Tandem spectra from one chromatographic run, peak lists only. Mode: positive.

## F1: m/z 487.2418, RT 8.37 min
{"mz_array": [176.9008,184.8891,205.9701,209.2437,293.0676,301.0205,304.2607,305.2661,487.2430], "intensity_array": [4,7,17,4,4,4,100,4,27]}

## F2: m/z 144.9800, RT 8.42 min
{"mz_array": [62.9294,103.9555,121.9660,144.9820], "intensity_array": [19,13,100,6]}

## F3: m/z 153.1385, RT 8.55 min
{"mz_array": [70.9580,71.9404,79.9964,88.0042,89.0020,89.9510,90.0007,91.0081,97.0095,98.0073,99.0061,100.0144,101.0114,109.0185,111.9681,112.0179,112.9666,113.0164,115.9641,117.9594,119.9576,123.0652,125.0593,130.9775,133.9748,135.9701,140.9752,153.1386], "intensity_array": [2,17,1,23,62,2,6,1,15,35,3,12,17,2,2,9,20,2,5,14,2,1,1,3,2,9,7,100]}

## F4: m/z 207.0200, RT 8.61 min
{"mz_array": [115.9640,116.9724,133.9745,156.9905,165.9909,184.0015], "intensity_array": [100,4,31,5,6,13]}

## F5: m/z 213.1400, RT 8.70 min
{"mz_array": [88.0758,121.9569,129.0478,145.0431,180.7865,195.1313,213.1417], "intensity_array": [28,15,10,35,7,9,100]}

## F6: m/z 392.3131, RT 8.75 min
{"mz_array": [63.0564,184.8885,211.8509,353.2595,392.3135], "intensity_array": [5,13,5,6,100]}

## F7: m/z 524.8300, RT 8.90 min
{"mz_array": [148.1895,169.0924,184.8890,252.8762,320.8640,475.3487], "intensity_array": [5,5,100,70,37,5]}

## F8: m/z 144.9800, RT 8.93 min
{"mz_array": [62.9294,103.9555,121.9661,144.9821], "intensity_array": [18,14,100,5]}

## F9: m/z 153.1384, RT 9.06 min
{"mz_array": [51.9917,60.8994,75.8842,88.0042,89.0020,90.0007,97.0096,98.0072,99.0061,100.0143,101.0113,105.8618,110.0163,112.0177,112.9667,115.9640,117.9598,129.9793,133.9744,135.9699,140.9756,153.1386], "intensity_array": [1,1,1,9,29,6,8,16,1,9,7,1,2,5,2,2,7,1,1,3,1,100]}

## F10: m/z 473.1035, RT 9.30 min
{"mz_array": [57.0704,59.9907,64.9777,116.0529,121.9897,172.1149,200.9524,291.7162,407.7975,473.1034], "intensity_array": [24,6,100,37,6,55,98,6,6,26]}

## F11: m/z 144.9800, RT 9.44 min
{"mz_array": [62.9294,103.9555,121.9661,144.9821], "intensity_array": [16,12,100,6]}

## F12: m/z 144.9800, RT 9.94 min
{"mz_array": [62.9294,103.9555,121.9661,144.9821], "intensity_array": [18,12,100,6]}

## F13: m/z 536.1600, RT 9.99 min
{"mz_array": [73.0472,91.0573,149.0448,167.0554,195.9702,223.0642,225.0433,239.0944,263.9575,281.0511,299.0612,300.0621,331.9460,344.9774,359.0268,415.0368], "intensity_array": [10,20,21,43,17,6,7,6,14,10,100,12,3,13,9,10]}

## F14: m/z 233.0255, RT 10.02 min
{"mz_array": [74.9984,87.9772,98.0086,104.0082,129.8370,147.0142,155.9637,173.9044,176.8186], "intensity_array": [6,47,6,100,6,27,7,6,7]}

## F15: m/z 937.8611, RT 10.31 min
{"mz_array": [138.8323,180.1634,213.0073,214.0697,214.9857,229.0015,232.9963,247.0123,248.9915,282.7858,818.3823], "intensity_array": [6,7,8,8,34,100,9,12,9,7,9]}

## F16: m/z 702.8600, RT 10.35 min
{"mz_array": [85.9255,90.9766,106.0087,158.9641,168.8737,171.2164,226.9516,349.1029,362.9257,462.7652,503.3306], "intensity_array": [6,53,6,71,5,6,100,6,7,6,6]}

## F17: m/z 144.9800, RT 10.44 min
{"mz_array": [62.9294,103.9555,121.9660,144.9820], "intensity_array": [19,13,100,6]}

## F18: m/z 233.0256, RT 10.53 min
{"mz_array": [53.9180,66.9797,77.0104,87.9769,96.8930,100.9425,104.0082,115.9336,137.1045,147.0149,171.0337,184.0974], "intensity_array": [4,5,5,58,6,6,100,5,6,14,6,7]}

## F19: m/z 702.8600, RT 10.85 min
{"mz_array": [53.5555,55.2077,59.8844,70.4343,90.9766,106.6484,107.4336,119.4984,136.5113,145.3879,158.9639,226.9513], "intensity_array": [4,4,5,5,52,6,5,6,5,5,54,100]}

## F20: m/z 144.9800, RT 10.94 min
{"mz_array": [62.9294,103.9555,121.9660,144.9820], "intensity_array": [19,14,100,5]}

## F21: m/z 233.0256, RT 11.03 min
{"mz_array": [62.9565,87.9771,88.0427,104.0082,105.0040,131.8817,132.0717,147.0144,156.8001,203.1738,227.0166], "intensity_array": [6,59,6,100,9,6,6,31,6,7,7]}

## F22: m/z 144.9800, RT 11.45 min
{"mz_array": [62.9294,103.9554,121.9660,144.9820], "intensity_array": [19,13,100,5]}

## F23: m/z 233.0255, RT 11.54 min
{"mz_array": [78.0301,87.9770,104.0083,147.0140], "intensity_array": [6,42,100,29]}

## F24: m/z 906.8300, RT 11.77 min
{"mz_array": [90.9766,158.9640,226.9515,294.9385,362.9264,430.9140], "intensity_array": [43,57,100,5,20,11]}

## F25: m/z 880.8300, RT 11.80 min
{"mz_array": [64.9778,90.9767,93.8574,158.9642,200.9522,202.9200,205.9347,226.9516,336.9262,404.9137,472.9034,515.4547], "intensity_array": [41,14,2,8,100,2,2,8,26,4,3,2]}

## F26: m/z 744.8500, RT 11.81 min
{"mz_array": [64.9777,90.9770,158.9642,200.9520,226.9527,336.9271,404.9141], "intensity_array": [57,4,4,100,7,25,4]}

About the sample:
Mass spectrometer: Q Exactive
Study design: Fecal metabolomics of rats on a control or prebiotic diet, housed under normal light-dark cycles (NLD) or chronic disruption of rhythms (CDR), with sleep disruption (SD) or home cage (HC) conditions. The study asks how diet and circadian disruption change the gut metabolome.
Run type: blank
Dataset: ONR Primary - Rat - fecal
